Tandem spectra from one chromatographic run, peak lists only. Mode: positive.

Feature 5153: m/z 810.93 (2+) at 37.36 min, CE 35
#Mass	relative abundance %
308.31	6
666.17	27
666.97	4
671.49	3
680.12	85
681.11	19
722.74	25
723.58	5
727.62	8
728.49	4
736.49	100
737.16	82
738.19	9
780.33	4
788.15	25
789.23	6
793.07	11
794.14	8
994.55	11
995.62	4
1065.59	14
1066.60	6
1164.59	35
1165.63	19
1166.68	7
1221.71	10
1222.68	10
1223.65	4

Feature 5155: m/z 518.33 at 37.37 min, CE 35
#Mass	relative abundance %
184.07	100
185.09	5
500.40	40
501.41	11

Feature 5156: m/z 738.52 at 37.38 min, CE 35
#Mass	relative abundance %
597.47	100
598.54	32

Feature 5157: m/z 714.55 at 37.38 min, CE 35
#Mass	relative abundance %
516.49	2
534.41	15
573.51	44
574.58	16
600.77	2
696.39	100

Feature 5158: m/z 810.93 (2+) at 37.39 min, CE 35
#Mass	relative abundance %
308.34	5
538.52	4
666.12	23
666.98	7
671.35	5
679.93	48
680.56	49
681.55	4
722.42	14
723.22	15
727.74	5
736.46	100
737.15	70
737.99	7
787.87	17
788.62	8
789.44	5
793.29	9
794.02	7
994.51	7
1065.45	12
1066.52	7
1164.59	26
1165.67	17
1166.63	7
1221.64	8
1222.62	8
1223.67	4

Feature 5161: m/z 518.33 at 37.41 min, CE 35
#Mass	relative abundance %
184.11	100
185.18	4
500.41	41
501.37	10

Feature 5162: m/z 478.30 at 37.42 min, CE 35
#Mass	relative abundance %
337.37	100
338.33	16
460.24	4

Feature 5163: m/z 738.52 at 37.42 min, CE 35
#Mass	relative abundance %
597.53	100
598.50	33

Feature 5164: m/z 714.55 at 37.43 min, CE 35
#Mass	relative abundance %
516.57	2
534.40	13
552.23	2
573.50	43
574.52	15
601.46	2
696.38	100
697.37	2

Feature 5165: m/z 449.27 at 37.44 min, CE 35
#Mass	relative abundance %
169.10	8
245.30	5
263.24	5
337.34	100
431.15	33

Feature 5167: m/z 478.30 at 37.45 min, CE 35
#Mass	relative abundance %
337.32	100
338.38	17
460.23	3

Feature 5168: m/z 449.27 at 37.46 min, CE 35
#Mass	relative abundance %
169.11	7
187.12	2
245.33	6
263.36	5
337.33	100
338.40	2
431.15	32

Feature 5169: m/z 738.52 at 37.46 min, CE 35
#Mass	relative abundance %
597.48	100
598.57	30

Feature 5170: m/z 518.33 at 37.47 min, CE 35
#Mass	relative abundance %
184.09	100
185.10	3
500.41	47
501.39	14

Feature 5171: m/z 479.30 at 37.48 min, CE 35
#Mass	relative abundance %
337.32	100
338.28	24
339.37	2
460.25	4

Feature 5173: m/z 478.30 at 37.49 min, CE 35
#Mass	relative abundance %
337.36	100
338.36	18
460.29	3

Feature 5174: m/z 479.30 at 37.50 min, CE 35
#Mass	relative abundance %
337.36	100
338.34	22
460.25	4

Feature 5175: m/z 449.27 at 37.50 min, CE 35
#Mass	relative abundance %
169.08	9
187.10	3
245.30	6
263.21	4
337.35	100
338.41	2
430.59	3
431.24	27

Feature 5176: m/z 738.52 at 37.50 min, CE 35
#Mass	relative abundance %
597.46	100
598.49	37

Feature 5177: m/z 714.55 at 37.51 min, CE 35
#Mass	relative abundance %
534.42	17
573.49	47
574.45	17
696.33	100

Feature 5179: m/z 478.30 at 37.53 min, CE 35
#Mass	relative abundance %
337.32	100
338.28	17
460.32	4

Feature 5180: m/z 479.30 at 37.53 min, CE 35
#Mass	relative abundance %
337.36	100
338.34	23
460.28	4

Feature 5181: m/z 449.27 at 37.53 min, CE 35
#Mass	relative abundance %
169.12	8
187.03	2
245.32	6
263.35	4
337.33	100
431.13	33

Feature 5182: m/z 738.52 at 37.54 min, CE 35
#Mass	relative abundance %
597.47	100
598.57	31

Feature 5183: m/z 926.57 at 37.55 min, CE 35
#Mass	relative abundance %
337.43	55
460.32	3
478.13	100

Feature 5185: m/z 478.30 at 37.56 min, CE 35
#Mass	relative abundance %
337.32	100
338.28	14
460.19	4

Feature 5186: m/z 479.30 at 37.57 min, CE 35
#Mass	relative abundance %
337.35	100
338.33	25
339.45	2
460.25	4

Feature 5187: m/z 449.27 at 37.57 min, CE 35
#Mass	relative abundance %
169.15	7
245.27	5
263.37	5
337.34	100
338.44	3
431.16	29

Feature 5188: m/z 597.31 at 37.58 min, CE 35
#Mass	relative abundance %
317.13	2
335.06	3
337.32	100
338.33	3
561.26	10
579.11	22

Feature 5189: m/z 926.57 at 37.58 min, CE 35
#Mass	relative abundance %
337.27	85
478.21	100
570.54	3

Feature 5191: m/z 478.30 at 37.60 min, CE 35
#Mass	relative abundance %
337.29	100
338.37	17
460.19	3

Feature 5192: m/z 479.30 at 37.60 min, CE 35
#Mass	relative abundance %
337.34	100
338.34	20
339.42	2
460.25	4

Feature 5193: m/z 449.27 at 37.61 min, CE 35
#Mass	relative abundance %
169.08	7
187.02	2
245.38	5
263.29	4
337.34	100
338.32	2
431.18	31

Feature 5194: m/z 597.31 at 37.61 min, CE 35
#Mass	relative abundance %
261.18	2
337.33	100
338.41	3
561.29	12
579.11	20

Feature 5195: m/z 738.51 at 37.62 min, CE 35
#Mass	relative abundance %
597.50	100
598.52	32

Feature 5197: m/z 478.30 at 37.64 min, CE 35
#Mass	relative abundance %
337.36	100
338.41	15
460.22	4

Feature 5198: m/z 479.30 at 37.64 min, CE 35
#Mass	relative abundance %
337.33	100
338.31	24
339.34	2
460.26	3

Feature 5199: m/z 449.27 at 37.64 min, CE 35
#Mass	relative abundance %
169.07	8
187.16	3
245.36	4
263.41	5
337.28	100
431.12	30

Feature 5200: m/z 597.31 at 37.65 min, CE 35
#Mass	relative abundance %
245.50	2
263.25	2
335.11	2
337.32	100
338.27	4
561.24	14
579.25	27

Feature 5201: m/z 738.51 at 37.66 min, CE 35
#Mass	relative abundance %
597.49	100
598.47	33

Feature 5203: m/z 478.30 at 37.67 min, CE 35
#Mass	relative abundance %
337.36	100
338.34	16
460.23	4

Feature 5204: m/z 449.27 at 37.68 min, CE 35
#Mass	relative abundance %
169.10	9
187.15	4
245.32	6
263.35	6
337.36	100
338.40	2
431.14	32

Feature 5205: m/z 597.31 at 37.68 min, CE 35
#Mass	relative abundance %
317.15	4
335.24	3
337.32	100
338.37	3
561.29	12
579.09	21

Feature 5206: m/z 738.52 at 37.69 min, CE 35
#Mass	relative abundance %
597.50	100
598.59	35

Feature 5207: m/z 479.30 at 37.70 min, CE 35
#Mass	relative abundance %
337.36	100
338.32	20
460.21	4

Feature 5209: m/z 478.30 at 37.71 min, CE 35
#Mass	relative abundance %
337.31	100
338.27	15
460.22	4

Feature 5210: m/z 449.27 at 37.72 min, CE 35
#Mass	relative abundance %
169.12	8
187.08	2
245.27	5
263.35	5
337.31	100
338.41	2
431.19	32

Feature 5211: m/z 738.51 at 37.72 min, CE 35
#Mass	relative abundance %
597.51	100
598.51	32

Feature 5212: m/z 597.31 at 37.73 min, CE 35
#Mass	relative abundance %
337.35	100
338.42	4
561.23	14
579.15	20

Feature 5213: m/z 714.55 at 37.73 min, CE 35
#Mass	relative abundance %
534.43	13
573.50	55
574.61	20
601.63	2
696.38	100

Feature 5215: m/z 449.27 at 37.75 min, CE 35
#Mass	relative abundance %
169.13	7
187.06	2
245.29	4
263.35	4
337.31	100
338.32	4
431.14	30

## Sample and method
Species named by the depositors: Glycine max
MS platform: LTQ-FT (Thermo Fisher Scientific)
Sample: organism: Glycine max; cultivar: Kamogawashichiri; tissue: green seed
Project: Comparison of seed metabolites among soybean varieties
Repository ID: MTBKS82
